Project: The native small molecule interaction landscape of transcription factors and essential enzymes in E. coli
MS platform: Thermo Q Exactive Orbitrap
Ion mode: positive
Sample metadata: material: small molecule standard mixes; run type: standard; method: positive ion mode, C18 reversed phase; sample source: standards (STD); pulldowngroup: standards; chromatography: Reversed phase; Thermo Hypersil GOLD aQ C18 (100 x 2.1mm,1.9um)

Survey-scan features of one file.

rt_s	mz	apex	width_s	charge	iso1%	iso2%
35	283.933	2.7e5	8	-	-	-
35	346.935	2.6e5	9	-	-	-
35	471.821	2.5e5	9	-	-	-
35	319.889	2.4e5	6	-	-	-
35	472.829	2.4e5	6	-	-	-
35	502.846	2.4e5	57	-	-	-
35	442.868	2.1e5	11	-	-	-
35	227.975	2.1e5	11	-	-	-
35	327.900	2.1e5	10	-	-	-
35	316.902	2.0e5	4	-	-	-
35	270.954	2.0e5	9	-	-	-
35	320.850	1.9e5	4	-	-	-
35	224.101	1.9e5	7	-	-	-
35	419.845	1.9e5	8	-	-	-
35	209.006	1.7e5	11	-	-	-
35	332.870	1.5e5	12	-	-	-
35	332.959	1.5e5	7	-	-	-
35	363.853	1.4e5	11	-	-	-
35	293.923	1.4e5	7	-	-	-
35	288.871	1.3e5	6	-	-	-
35	326.941	1.3e5	7	-	-	-
35	461.824	1.2e5	13	-	-	-
35	478.913	1.2e5	5	-	-	-
35	321.919	1.1e5	6	-	-	-
35	174.900	1.1e5	24	-	-	-
36	230.993	3.3e5	9	-	-	-
36	182.942	3.2e5	8	-	-	-
36	207.969	2.9e5	11	-	-	-
36	165.938	2.8e5	14	-	-	-
36	398.903	2.3e5	11	-	-	-
36	211.960	2.2e5	9	-	-	-
36	396.879	2.0e5	19	-	-	-
36	233.035	1.9e5	7	-	-	-
36	195.959	1.8e5	8	-	-	-
36	384.925	1.7e5	9	-	-	-
36	188.937	1.6e5	9	-	-	-
36	163.973	1.5e5	7	-	-	-
36	407.895	1.4e5	6	-	-	-
36	314.847	1.3e5	11	-	-	-
36	328.937	1.2e5	9	-	-	-
36	205.001	1.2e5	11	-	-	-
36	259.917	1.2e5	18	-	-	-
36	588.798	1.2e5	9	-	-	-
36	167.995	1.1e5	11	-	-	-
36	204.950	1.1e5	18	-	-	-
37	165.007	2.9e5	12	-	-	-
37	210.917	2.5e5	11	-	-	-
37	173.962	2.3e5	36	-	-	-
37	213.001	2.1e5	11	-	-	-
37	181.969	1.9e5	15	-	-	-
37	197.956	1.8e5	13	-	-	-
37	473.892	1.8e5	16	-	-	-
37	261.029	1.3e5	5	-	-	-
37	314.990	1.1e5	13	-	-	-
37	200.952	1.1e5	11	-	-	-
37	488.873	1.0e5	6	-	-	-
37	380.835	9.7e4	18	-	-	-
38	288.015	3.4e5	4	-	-	-
38	290.013	1.9e5	4	-	-	-
38	343.829	1.7e5	18	-	-	-
38	294.955	1.3e5	6	-	-	-
38	199.058	1.2e5	13	-	-	-
38	152.951	1.1e5	9	-	-	-
38	195.006	3.2e5	4	-	-	-
38	182.977	2.9e5	6	-	-	-
38	432.003	2.5e5	4	-	-	-
38	176.979	2.4e5	3	-	-	-
38	181.903	2.4e5	20	-	-	-
38	159.007	1.4e5	15	-	-	-
38	169.895	1.3e5	21	-	-	-
38	325.859	1.3e5	17	-	-	-
38	220.933	1.2e5	24	-	-	-
38	270.975	1.2e5	9	-	-	-
38	332.947	1.1e5	11	-	-	-
38	218.940	1.1e5	21	-	-	-
38	156.975	9.9e4	44	-	-	-
38	188.906	9.3e4	74	-	-	-
38	347.892	8.9e4	22	-	-	-
38	436.800	8.4e4	68	-	-	-
39	202.981	3.2e5	4	-	-	-
39	244.867	2.1e5	100	-	-	-
39	178.971	2.1e5	53	-	-	-
39	245.938	1.8e5	21	-	-	-
39	432.834	1.4e5	6	-	-	-
39	325.910	9.8e4	54	-	-	-
39	187.002	8.9e4	15	-	-	-
39	214.918	8.6e4	21	-	-	-
39	277.881	8.4e4	45	-	-	-
39	207.961	8.1e4	6	-	-	-
40	373.949	2.4e5	5	-	-	-
40	207.008	1.1e5	5	-	-	-
40	184.145	1.0e5	7	-	-	-
40	475.811	9.9e4	17	-	-	-
41	267.957	3.1e5	6	-	-	-
41	256.007	3.1e5	7	-	-	-
41	341.916	2.7e5	13	-	-	-
41	313.945	1.9e5	6	-	-	-
41	301.995	1.2e5	5	-	-	-
41	234.912	1.1e5	44	-	-	-
41	255.896	1.1e5	19	-	-	-
41	539.738	1.1e5	62	-	-	-
41	395.878	1.0e5	40	-	-	-
41	335.839	9.9e4	96	-	-	-
41	150.969	9.0e4	71	-	-	-
41	370.785	8.3e4	16	-	-	-
41	284.002	7.8e4	4	-	-	-
41	357.976	7.4e4	4	-	-	-
41	348.885	6.9e4	51	-	-	-
41	159.969	6.3e4	38	-	-	-
41	414.915	6.1e4	5	-	-	-
42	268.922	1.2e5	28	-	-	-
42	320.891	9.6e4	56	-	-	-
42	229.900	6.6e4	13	-	-	-
42	273.933	5.8e4	13	-	-	-
43	359.842	1.9e5	20	-	-	-
43	279.946	1.7e5	93	-	-	-
43	222.998	1.5e5	118	-	-	-
43	381.899	1.3e5	46	-	-	-
43	442.843	1.3e5	52	-	-	-
43	179.903	1.0e5	25	-	-	-
43	157.970	9.0e4	17	-	-	-
43	272.867	8.3e4	22	-	-	-
43	377.839	8.1e4	46	-	-	-
43	192.978	6.4e4	53	-	-	-
44	341.831	3.2e5	21	-	-	-
44	250.993	1.8e5	124	-	-	-
44	180.902	1.2e5	23	-	-	-
44	259.887	9.7e4	22	-	-	-
44	361.840	8.4e4	24	-	-	-
44	222.971	8.0e4	22	-	-	-
44	271.868	5.2e4	14	-	-	-
45	236.949	2.4e5	122	-	-	-
45	334.908	2.2e5	49	-	-	-
45	300.939	1.8e5	61	-	-	-
45	351.025	1.8e5	5	-	-	-
45	327.052	1.3e5	4	-	-	-
45	472.982	9.3e4	4	-	-	-
45	324.924	9.1e4	47	-	-	-
45	454.972	8.9e4	4	-	-	-
45	246.905	7.2e4	16	-	-	-
45	347.818	7.0e4	27	-	-	-
45	473.869	7.0e4	6	-	-	-
45	226.870	7.0e4	16	-	-	-
45	370.957	6.1e4	55	-	-	-
45	287.889	5.9e4	22	-	-	-
46	273.983	2.7e5	5	-	-	-
46	234.038	2.6e5	4	-	-	-
46	353.905	2.1e5	54	-	-	-
46	408.788	1.3e5	95	-	-	-
46	258.011	1.2e5	4	-	-	-
46	174.993	1.1e5	5	-	-	-
46	223.965	8.9e4	52	-	-	-
46	434.931	8.1e4	44	-	-	-
46	411.862	6.0e4	58	-	-	-
46	202.874	5.3e4	132	-	-	-
47	227.978	2.9e5	4	-	-	-
47	175.977	2.9e5	7	-	-	-
47	373.908	2.4e5	6	-	-	-
47	195.969	2.3e5	5	-	-	-
47	237.979	2.1e5	5	-	-	-
47	257.888	2.0e5	25	-	-	-
47	439.813	1.8e5	63	-	-	-
47	417.923	1.7e5	4	-	-	-
47	167.974	1.7e5	4	-	-	-
47	341.900	1.6e5	56	-	-	-
47	313.905	1.4e5	5	-	-	-
47	177.975	1.4e5	5	-	-	-
47	424.849	1.1e5	54	-	-	-
47	438.855	9.5e4	48	-	-	-
47	404.840	8.7e4	92	-	-	-
47	367.884	7.2e4	17	-	-	-
47	366.925	6.1e4	40	-	-	-
47	361.795	5.7e4	86	-	-	-
48	210.979	3.4e5	5	-	-	-
48	226.004	2.9e5	4	-	-	-
48	263.876	1.2e5	144	-	-	-
48	153.034	7.5e4	126	-	-	-
49	247.944	2.5e5	33	-	-	-
49	363.862	1.1e5	45	-	-	-
49	411.819	5.0e4	11	-	-	-
49	306.842	1.4e5	100	-	-	-
49	265.902	5.5e4	88	-	-	-
49	313.848	5.2e4	86	-	-	-
50	225.038	3.5e5	7	-	-	-
50	189.034	3.4e5	8	-	-	-
50	310.964	3.1e5	7	-	-	-
50	207.045	2.8e5	7	-	-	-
50	165.034	2.1e5	7	-	-	-
50	304.904	1.9e5	8	-	-	-
50	382.919	1.8e5	6	-	-	-
50	306.943	1.7e5	6	-	-	-
50	410.889	1.5e5	6	-	-	-
50	264.959	1.5e5	7	-	-	-
50	202.984	1.4e5	6	-	-	-
50	170.997	1.4e5	5	-	-	-
50	257.027	1.3e5	6	-	-	-
50	208.993	1.2e5	5	-	-	-
50	320.949	1.1e5	5	-	-	-
50	186.969	1.1e5	6	-	-	-
50	161.039	1.1e5	13	-	-	-
50	222.990	1.1e5	6	-	-	-
50	233.060	1.1e5	6	-	-	-
50	366.946	1.0e5	4	-	-	-
50	324.980	9.8e4	5	-	-	-
50	239.026	9.4e4	5	-	-	-
50	282.994	9.3e4	5	-	-	-
50	221.982	9.2e4	4	-	-	-
50	306.969	9.0e4	6	-	-	-
50	281.003	8.9e4	5	-	-	-
50	288.933	8.9e4	4	-	-	-
50	221.016	8.7e4	4	-	-	-
50	336.931	8.6e4	7	-	-	-
50	338.959	8.3e4	4	-	-	-
50	189.993	8.2e4	8	-	-	-
50	207.027	7.8e4	5	-	-	-
50	263.021	7.5e4	8	-	-	-
50	157.008	7.4e4	4	-	-	-
50	380.928	7.2e4	4	-	-	-
50	278.975	7.1e4	6	-	-	-
50	276.910	6.9e4	131	-	-	-
51	195.027	7.1e4	58	-	-	-
52	339.121	6.0e4	5	-	-	-
53	257.964	1.3e5	13	-	-	-
53	290.926	4.8e4	21	-	-	-
53	194.118	4.2e4	5	-	-	-
54	232.923	1.3e5	147	-	-	-
54	355.859	6.4e4	87	-	-	-
54	218.995	4.7e4	12	-	-	-
55	265.967	7.3e4	116	-	-	-
55	261.959	4.7e4	8	-	-	-
56	227.000	3.4e5	5	-	-	-
56	337.016	3.2e5	5	-	-	-
56	277.019	3.1e5	4	-	-	-
56	293.063	3.0e5	5	-	-	-
56	265.086	2.9e5	5	-	-	-
56	422.950	2.5e5	4	-	-	-
56	321.035	2.5e5	5	-	-	-
56	383.004	2.0e5	5	-	-	-
56	251.107	1.9e5	4	-	-	-
56	350.996	1.9e5	5	-	-	-
56	262.050	1.7e5	4	-	-	-
56	466.965	1.6e5	5	-	-	-
56	344.936	1.6e5	4	-	-	-
56	420.960	1.4e5	4	-	-	-
56	438.970	1.4e5	5	-	-	-
56	432.910	1.4e5	4	-	-	-
56	335.050	1.2e5	5	-	-	-
56	201.070	1.2e5	4	-	-	-
56	215.050	1.1e5	4	-	-	-
56	304.990	9.2e4	5	-	-	-
56	348.071	8.2e4	86	-	-	-
56	360.952	8.0e4	9	-	-	-
56	165.070	7.9e4	70	-	-	-
56	256.900	7.2e4	108	-	-	-
56	213.959	5.7e4	125	-	-	-
56	151.035	4.7e4	25	-	-	-
57	282.899	6.9e4	75	-	-	-
58	433.035	8.1e4	4	-	-	-
58	311.073	7.5e4	4	-	-	-
58	271.263	6.3e4	119	-	-	-
58	332.076	4.9e4	79	-	-	-
58	247.911	4.7e4	14	-	-	-
59	313.061	3.2e5	6	-	-	-
59	241.040	2.7e5	5	-	-	-
59	297.017	2.1e5	5	-	-	-
59	520.962	1.8e5	5	-	-	-
59	375.031	1.7e5	5	-	-	-
59	305.020	1.7e5	5	-	-	-
59	315.028	1.7e5	5	-	-	-
59	198.980	1.6e5	5	-	-	-
59	303.077	1.6e5	5	-	-	-
59	215.025	1.1e5	4	-	-	-
59	426.975	1.0e5	5	-	-	-
59	265.080	9.1e4	5	-	-	-
59	403.002	8.9e4	4	-	-	-
59	307.018	8.3e4	4	-	-	-
59	205.040	8.2e4	4	-	-	-
59	332.994	7.0e4	4	-	-	-
59	246.904	6.2e4	9	-	-	-
60	326.917	1.9e5	104	-	-	-
60	382.907	1.6e5	89	-	-	-
60	344.874	5.1e4	75	-	-	-
60	306.907	4.6e4	8	-	-	-
61	296.957	6.3e4	31	-	-	-
61	402.928	5.4e4	66	-	-	-
61	229.901	5.3e4	4	-	-	-
61	471.823	4.8e4	14	-	-	-
62	342.962	2.1e5	62	-	-	-
62	329.324	2.0e5	90	1	24	-
62	332.842	1.7e5	108	-	-	-
62	239.947	7.6e4	23	-	-	-
62	498.834	7.5e4	47	-	-	-
62	309.872	5.7e4	41	-	-	-
62	192.973	5.3e4	156	-	-	-
62	360.918	5.0e4	32	-	-	-
62	384.856	5.0e4	6	-	-	-
62	324.951	4.4e4	10	-	-	-
63	286.959	1.9e5	93	-	-	-
63	314.967	1.5e5	67	-	-	-
63	467.808	1.0e5	52	-	-	-
63	416.962	7.7e4	38	-	-	-
63	261.925	5.3e4	44	-	-	-
63	358.902	5.0e4	37	-	-	-
63	397.882	4.9e4	81	-	-	-
63	528.796	4.7e4	17	-	-	-
63	164.948	4.5e4	37	-	-	-
63	204.950	4.4e4	24	-	-	-
63	231.970	4.2e4	7	-	-	-
64	170.037	1.3e5	6	-	-	-
64	398.951	5.1e4	32	-	-	-
64	422.811	4.4e4	13	-	-	-
64	180.950	3.9e4	7	-	-	-
65	225.931	8.7e4	84	-	-	-
65	323.889	7.5e4	61	-	-	-
65	330.856	4.9e4	18	-	-	-
65	226.923	4.6e4	67	-	-	-
65	258.926	4.4e4	13	-	-	-
65	476.941	4.3e4	12	-	-	-
65	336.902	4.2e4	13	-	-	-
65	426.904	4.2e4	17	-	-	-
66	205.029	3.3e5	8	-	-	-
66	200.998	2.9e5	8	-	-	-
66	191.013	2.7e5	8	-	-	-
66	290.938	1.7e5	8	-	-	-
66	284.906	1.6e5	59	-	-	-
66	233.024	1.6e5	8	-	-	-
66	212.948	1.5e5	8	-	-	-
66	216.955	9.0e4	53	-	-	-
66	318.933	9.0e4	9	-	-	-
66	368.915	8.2e4	5	-	-	-
66	306.983	7.7e4	6	-	-	-
66	228.964	7.3e4	8	-	-	-
66	348.895	6.9e4	7	-	-	-
66	473.869	6.7e4	33	-	-	-
66	336.942	6.5e4	14	-	-	-
66	354.870	5.9e4	21	-	-	-
66	424.832	5.3e4	14	-	-	-
66	268.991	5.2e4	4	-	-	-
66	262.943	5.1e4	4	-	-	-
67	168.938	1.7e5	58	-	-	-
67	186.992	1.5e5	6	-	-	-
67	406.907	1.4e5	8	-	-	-
67	282.941	1.3e5	29	-	-	-
67	462.926	1.3e5	26	-	-	-
67	330.884	1.2e5	7	-	-	-
67	302.913	1.1e5	33	-	-	-
67	288.896	1.0e5	54	-	-	-
67	402.947	8.3e4	43	-	-	-
67	418.857	7.8e4	7	-	-	-
67	416.921	7.3e4	27	-	-	-
67	378.912	6.8e4	6	-	-	-
67	276.933	6.1e4	44	-	-	-
67	262.968	5.7e4	5	-	-	-
67	316.891	5.6e4	33	-	-	-
67	202.964	5.5e4	60	-	-	-
67	254.946	5.1e4	31	-	-	-
67	225.960	5.0e4	9	-	-	-
67	304.953	4.9e4	9	-	-	-
67	185.940	4.6e4	26	-	-	-
67	232.950	4.5e4	16	-	-	-
67	159.946	4.4e4	66	-	-	-
68	222.932	3.4e5	89	-	-	-
68	382.865	2.3e5	56	-	-	-
68	351.840	2.0e5	68	-	-	-
68	371.915	1.5e5	60	-	-	-
68	215.922	1.3e5	82	-	-	-
68	176.998	1.1e5	67	-	-	-
68	223.931	8.5e4	66	-	-	-
68	427.863	6.1e4	33	-	-	-
68	177.034	6.1e4	37	-	-	-
68	445.916	5.5e4	37	-	-	-
68	380.837	5.1e4	22	-	-	-
68	544.840	4.6e4	15	-	-	-
68	161.184	4.4e4	52	-	-	-
68	588.762	4.3e4	15	-	-	-
68	193.065	4.3e4	26	-	-	-
68	369.895	1.6e5	65	-	-	-
68	174.985	1.6e5	58	-	-	-
68	417.866	1.0e5	53	-	-	-
68	163.018	5.9e4	63	-	-	-
68	472.831	3.7e4	6	-	-	-
69	272.944	2.9e5	61	-	-	-
69	265.930	2.5e5	63	-	-	-
69	172.990	2.0e5	132	-	-	-
69	384.937	1.9e5	35	-	-	-
69	382.853	1.1e5	89	-	-	-
69	190.000	8.5e4	84	-	-	-
69	245.906	8.1e4	89	-	-	-
69	317.390	6.1e4	23	-	-	-
69	308.947	5.6e4	27	-	-	-
69	432.848	5.4e4	35	-	-	-
69	442.886	4.9e4	42	-	-	-
69	305.899	4.5e4	25	-	-	-
69	598.760	4.1e4	5	-	-	-
70	410.860	3.0e5	57	-	-	-
70	356.941	2.6e5	51	-	-	-
70	300.951	2.1e5	55	-	-	-
70	456.867	1.9e5	55	-	-	-
70	428.871	1.8e5	54	-	-	-
70	482.790	1.8e5	60	-	-	-
